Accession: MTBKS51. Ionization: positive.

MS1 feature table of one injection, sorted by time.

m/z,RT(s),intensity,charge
153.950,775,4.8e1,-
182.960,777,6.4e1,-
556.432,778,4.6e1,-
440.359,779,5.3e1,-
410.344,779,4.1e1,-
130.008,780,3.7e1,-
141.983,780,5.0e1,-
143.960,781,5.3e1,-
335.275,781,4.9e1,-
468.380,781,4.4e1,-
440.350,781,4.2e1,-
182.959,782,6.7e1,-
410.352,783,5.6e1,-
112.516,783,4.8e1,-
396.347,783,3.9e1,-
149.953,784,9.7e1,-
600.459,784,3.9e1,-
614.474,786,4.9e1,-
454.369,786,4.5e1,-
570.450,786,4.3e1,-
154.969,787,4.3e1,-
158.960,788,4.4e1,-
158.002,789,5.8e1,-
424.357,790,5.4e1,-
141.959,790,4.0e1,-
223.985,791,4.3e1,-
115.964,791,4.2e1,-
658.512,791,3.9e1,1
570.450,792,4.7e1,-
454.367,792,4.1e1,-
396.338,793,4.2e1,-
468.379,793,3.7e1,-
151.950,794,6.2e1,-
454.375,794,4.2e1,-
410.348,794,5.0e1,-
526.419,794,3.7e1,-
440.353,797,6.0e1,-
572.433,797,4.1e1,-
396.345,797,3.7e1,-
186.981,799,4.4e1,-
614.484,800,5.0e1,-
139.988,800,1.0e2,-
658.499,800,4.4e1,-
482.403,800,3.7e1,-
512.402,801,4.5e1,-
526.429,801,4.0e1,-
454.369,801,3.9e1,-
115.965,802,4.6e1,-
335.278,802,3.7e1,-
396.335,802,3.7e1,-
570.456,803,4.5e1,-
104.505,803,3.9e1,-
410.353,803,5.8e1,-
223.990,804,5.7e1,-
440.357,805,5.9e1,-
570.447,805,4.9e1,-
154.973,806,4.7e1,-
223.987,807,4.7e1,-
702.534,807,4.6e1,-
401.282,807,3.7e1,-
482.392,807,4.6e1,-
526.428,808,4.9e1,-
141.923,808,4.3e1,-
454.370,808,3.8e1,-
468.381,809,3.7e1,-
570.456,809,4.6e1,-
254.244,809,4.2e1,-
410.362,811,5.1e1,-
158.962,811,4.7e1,-
526.419,811,4.7e1,-
186.977,812,5.6e1,-
512.412,812,4.4e1,-
640.278,815,4.1e1,-
410.360,817,5.9e1,-
570.448,817,5.5e1,-
672.521,817,4.0e1,-
484.383,817,6.9e1,-
438.381,817,5.0e1,-
424.371,818,6.4e1,1
468.393,819,4.4e1,-
640.288,819,4.1e1,-
512.408,819,4.1e1,-
834.606,820,5.2e1,-
639.276,821,7.7e1,-
440.353,821,5.7e1,-
528.410,821,5.4e1,-
403.229,821,6.1e1,-
186.975,821,5.7e1,-
102.507,822,8.5e1,-
263.233,822,6.4e1,-
672.512,822,4.3e1,-
153.952,822,5.5e1,-
438.386,823,6.2e1,1
424.372,823,5.7e1,-
484.377,823,6.2e1,-
436.388,823,3.7e1,-
438.377,824,6.8e1,-
158.962,824,4.8e1,-
281.261,824,4.4e1,-
410.353,824,6.3e1,-
746.550,825,8.2e1,-
335.274,825,4.1e1,-
223.986,826,5.5e1,-
424.366,826,5.4e1,-
158.004,827,4.4e1,-
379.304,827,3.8e1,-
512.400,828,4.3e1,-
703.524,829,4.6e1,-
115.964,830,4.4e1,-
484.384,831,7.2e1,-
834.612,831,5.9e1,1
468.377,832,4.0e1,-
410.356,833,6.2e1,-
424.367,833,6.1e1,-
556.433,833,4.3e1,-
182.960,834,8.1e1,-
482.403,834,6.1e1,-
149.022,834,3.7e1,-
790.584,835,7.9e1,-
615.487,836,5.0e1,-
747.559,836,4.3e1,-
408.358,836,3.9e1,-
454.369,837,5.0e1,-
454.376,837,5.1e1,-
746.560,838,9.7e1,1
526.424,838,8.8e1,-
281.263,838,5.3e1,-
657.289,838,3.7e1,-
143.960,839,7.6e1,-
141.984,839,7.1e1,-
703.536,839,5.1e1,1
616.467,839,3.9e1,-
424.376,839,6.4e1,-
483.405,840,3.8e1,-
484.385,841,7.6e1,-
440.356,841,7.1e1,-
421.348,841,4.4e1,-
450.400,841,4.3e1,-
702.532,842,1.1e2,-
410.353,842,5.6e1,1
468.385,842,4.7e1,-
659.513,842,5.1e1,-
352.319,843,1.1e2,-
452.398,843,7.4e1,-
443.329,843,4.0e1,-
462.403,843,3.7e1,-
243.880,844,4.5e1,-
628.486,844,3.8e1,-
438.387,844,8.3e1,-
103.505,844,5.6e1,-
747.549,844,4.5e1,-
340.349,845,3.8e1,-
658.506,845,1.3e2,-
496.420,845,4.4e1,-
335.280,845,4.4e1,-
487.358,845,3.9e1,-
454.373,846,5.3e1,-
182.960,846,8.9e1,-
527.431,846,4.9e1,-
448.382,846,4.0e1,-
498.400,846,4.0e1,-
572.449,847,5.3e1,-
616.471,847,3.8e1,-
422.366,847,3.8e1,-
153.950,848,5.3e1,-
476.416,848,3.7e1,-
614.480,849,1.4e2,1
834.605,849,4.2e1,-
423.345,849,3.7e1,-
223.990,849,5.9e1,-
659.509,849,5.2e1,-
465.397,849,4.5e1,-
531.384,849,3.9e1,-
436.380,849,3.8e1,-
556.444,850,4.1e1,-
352.315,850,1.1e2,-
143.959,850,6.1e1,-
584.466,850,4.3e1,-
143.961,851,6.6e1,-
571.463,851,5.5e1,-
443.326,851,4.2e1,-
512.411,851,3.9e1,-
421.342,851,3.8e1,-
528.408,851,6.0e1,-
747.555,851,3.7e1,-
482.408,852,1.0e2,-
421.353,852,4.3e1,-
422.372,852,4.0e1,-
628.486,852,3.9e1,-
570.454,852,1.2e2,-
487.358,853,4.7e1,-
443.335,853,4.4e1,-
450.400,853,4.1e1,-
356.383,853,4.8e1,-
528.415,854,6.8e1,-
340.355,854,4.3e1,-
526.427,854,1.3e2,-
746.553,854,6.6e1,-
408.358,854,5.2e1,-
570.449,855,1.2e2,-
